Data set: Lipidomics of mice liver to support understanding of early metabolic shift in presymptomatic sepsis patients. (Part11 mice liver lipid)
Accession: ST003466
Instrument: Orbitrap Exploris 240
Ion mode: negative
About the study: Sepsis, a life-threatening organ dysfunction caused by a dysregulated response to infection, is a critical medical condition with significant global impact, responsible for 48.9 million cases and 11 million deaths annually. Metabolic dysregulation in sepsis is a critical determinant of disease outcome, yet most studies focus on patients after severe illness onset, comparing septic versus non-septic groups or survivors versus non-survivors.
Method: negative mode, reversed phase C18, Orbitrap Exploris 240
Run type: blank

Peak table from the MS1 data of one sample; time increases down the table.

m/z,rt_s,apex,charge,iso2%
765.625,877,2.9e4,-,-
311.934,877,2.6e4,-,-
257.819,878,2.5e4,-,-
244.895,878,2.5e4,-,-
524.850,879,2.6e4,-,-
712.646,879,2.5e4,-,-
312.876,880,2.8e4,-,-
906.771,880,2.5e4,-,-
760.768,881,2.5e4,-,-
564.820,882,3.8e4,-,-
725.815,882,2.6e4,-,-
379.920,882,2.5e4,-,-
838.785,882,3.5e4,-,-
854.762,882,3.0e4,-,-
558.806,882,2.9e4,-,-
315.041,882,2.5e4,-,-
475.887,883,2.5e4,-,-
806.625,883,2.4e4,-,-
583.886,886,3.0e4,-,-
719.799,886,2.7e4,-,-
605.888,886,3.5e4,-,-
875.587,886,2.8e4,-,-
700.795,887,2.6e4,-,-
227.494,887,2.5e4,-,-
315.877,887,2.5e4,-,-
313.880,888,2.5e4,-,-
560.886,888,5.7e4,-,-
793.657,888,3.4e4,-,-
692.783,888,2.9e4,-,-
223.985,889,3.5e4,-,-
722.417,889,3.5e4,-,-
394.853,889,2.5e4,-,-
396.891,890,2.6e4,-,-
360.857,890,3.5e4,-,-
825.415,890,3.5e4,-,-
599.565,890,3.4e4,-,-
469.870,890,3.0e4,-,-
488.886,890,2.9e4,-,-
650.802,890,2.5e4,-,-
344.135,890,2.5e4,-,-
355.158,890,2.5e4,-,-
626.584,891,3.6e4,-,-
515.897,891,2.9e4,-,-
452.863,892,3.3e4,-,-
663.844,892,2.5e4,-,-
342.947,892,2.5e4,-,-
595.857,892,3.2e4,-,-
390.892,892,3.1e4,-,-
334.897,892,3.1e4,-,-
756.822,892,2.5e4,-,-
793.802,893,3.7e4,-,-
552.856,893,3.1e4,-,-
760.835,893,2.5e4,-,-
628.873,894,5.4e4,-,-
656.815,894,5.3e4,-,-
696.860,894,3.6e4,-,-
244.888,894,3.6e4,-,-
296.951,894,3.5e4,-,-
682.817,894,3.3e4,-,-
746.642,895,3.5e4,-,-
618.845,895,3.4e4,-,-
786.775,895,3.2e4,-,-
228.961,895,3.1e4,-,-
205.988,895,2.9e4,-,-
501.859,895,2.5e4,-,-
756.672,896,3.6e4,-,-
796.801,896,3.4e4,-,-
229.920,896,5.1e4,-,-
231.917,896,4.1e4,-,-
305.936,896,3.2e4,-,-
257.819,896,2.9e4,-,-
782.831,896,2.7e4,-,-
854.762,896,2.6e4,-,-
833.539,896,2.5e4,-,-
776.571,897,4.1e4,-,-
219.892,897,3.7e4,-,-
239.949,897,3.5e4,-,-
255.822,897,3.0e4,-,-
297.869,897,3.0e4,-,-
271.921,897,2.9e4,-,-
728.813,897,2.9e4,-,-
221.889,897,2.8e4,-,-
558.808,897,2.7e4,-,-
244.895,897,2.6e4,-,-
616.224,897,2.5e4,-,-
308.907,897,2.5e4,-,-
295.044,898,4.3e4,-,-
714.775,898,2.9e4,-,-
208.936,898,2.9e4,-,-
585.272,898,2.6e4,-,-
272.959,898,2.6e4,-,-
743.139,898,2.4e4,-,-
299.866,899,3.4e4,-,-
646.787,899,3.0e4,-,-
896.746,899,2.5e4,-,-
264.934,899,2.5e4,-,-
414.882,900,2.6e4,-,-
515.898,901,3.1e4,-,-
700.795,902,2.5e4,-,-
502.850,902,2.5e4,-,-
776.433,904,2.7e4,-,-
257.919,904,2.6e4,-,-
592.838,904,2.8e4,-,-
702.877,904,2.5e4,-,-
396.891,906,2.9e4,-,-
715.786,906,2.7e4,-,-
757.671,906,2.5e4,-,-
740.677,907,4.3e4,1,-
730.648,907,2.4e4,-,-
770.797,908,4.6e4,-,-
848.812,908,3.9e4,-,-
460.104,908,3.4e4,-,-
797.814,908,2.8e4,-,-
729.827,909,2.7e4,-,-
763.576,910,3.7e4,-,-
646.787,910,2.7e4,-,-
850.750,910,2.9e4,-,-
833.540,910,2.6e4,-,-
778.812,910,2.6e4,-,-
507.294,911,3.5e4,-,-
729.178,911,2.7e4,-,-
796.802,912,3.7e4,-,-
584.814,912,2.9e4,-,-
731.832,912,2.6e4,-,-
647.799,912,2.5e4,-,-
699.807,912,2.4e4,-,-
605.845,913,2.6e4,-,-
547.856,914,2.8e4,-,-
856.762,914,2.7e4,-,-
590.823,914,2.7e4,-,-
380.863,914,2.8e4,-,-
495.848,914,2.7e4,-,-
501.859,914,2.6e4,-,-
686.832,914,2.6e4,-,-
537.858,915,3.1e4,-,-
218.934,915,2.8e4,-,-
705.820,915,2.5e4,-,-
305.216,916,3.0e4,-,-
726.799,916,2.6e4,-,-
449.312,916,2.6e4,-,-
706.819,917,3.9e4,-,-
520.839,917,3.5e4,-,-
683.831,917,2.5e4,-,-
663.844,918,3.2e4,-,-
718.788,918,2.7e4,-,-
702.878,918,3.2e4,-,-
774.805,918,3.1e4,-,-
688.833,918,2.8e4,-,-
912.789,918,2.6e4,-,-
754.695,919,2.9e4,-,-
308.907,919,2.5e4,-,-
392.856,919,2.7e4,-,-
620.844,920,3.8e4,-,-
751.818,920,2.9e4,-,-
870.805,920,2.8e4,-,-
546.910,920,2.6e4,-,-
289.938,920,2.6e4,-,-
774.675,921,4.3e4,-,-
762.768,921,2.7e4,-,-
428.845,921,2.5e4,-,-
875.587,921,3.8e4,-,-
222.028,921,2.6e4,-,-
686.833,921,2.4e4,-,-
793.802,922,2.6e4,-,-
457.879,923,3.0e4,-,-
840.787,923,2.5e4,-,-
322.893,923,2.5e4,-,-
750.807,923,3.3e4,-,-
647.799,923,3.1e4,-,-
558.810,923,2.5e4,-,-
614.831,924,2.9e4,-,-
507.294,924,2.8e4,-,-
906.773,924,2.6e4,-,-
912.789,924,2.5e4,-,-
368.906,925,3.0e4,-,-
515.897,925,2.6e4,-,-
920.717,925,2.5e4,-,-
834.771,927,3.7e4,-,-
803.831,927,2.9e4,-,-
850.816,927,2.6e4,-,-
516.827,927,2.5e4,-,-
274.960,927,3.5e4,-,-
764.848,927,3.0e4,-,-
311.934,928,2.8e4,-,-
520.837,928,2.8e4,-,-
916.801,928,2.5e4,-,-
585.829,929,2.6e4,-,-
796.801,929,2.6e4,-,-
257.919,929,2.6e4,-,-
447.908,929,2.5e4,-,-
758.679,929,3.8e4,-,-
615.844,929,3.2e4,-,-
714.775,929,2.9e4,1,-
449.312,929,2.5e4,-,-
802.817,930,4.5e4,-,-
478.922,930,4.1e4,-,-
393.893,930,2.7e4,-,-
784.701,930,2.7e4,-,-
353.200,930,2.6e4,-,-
835.782,930,2.6e4,-,-
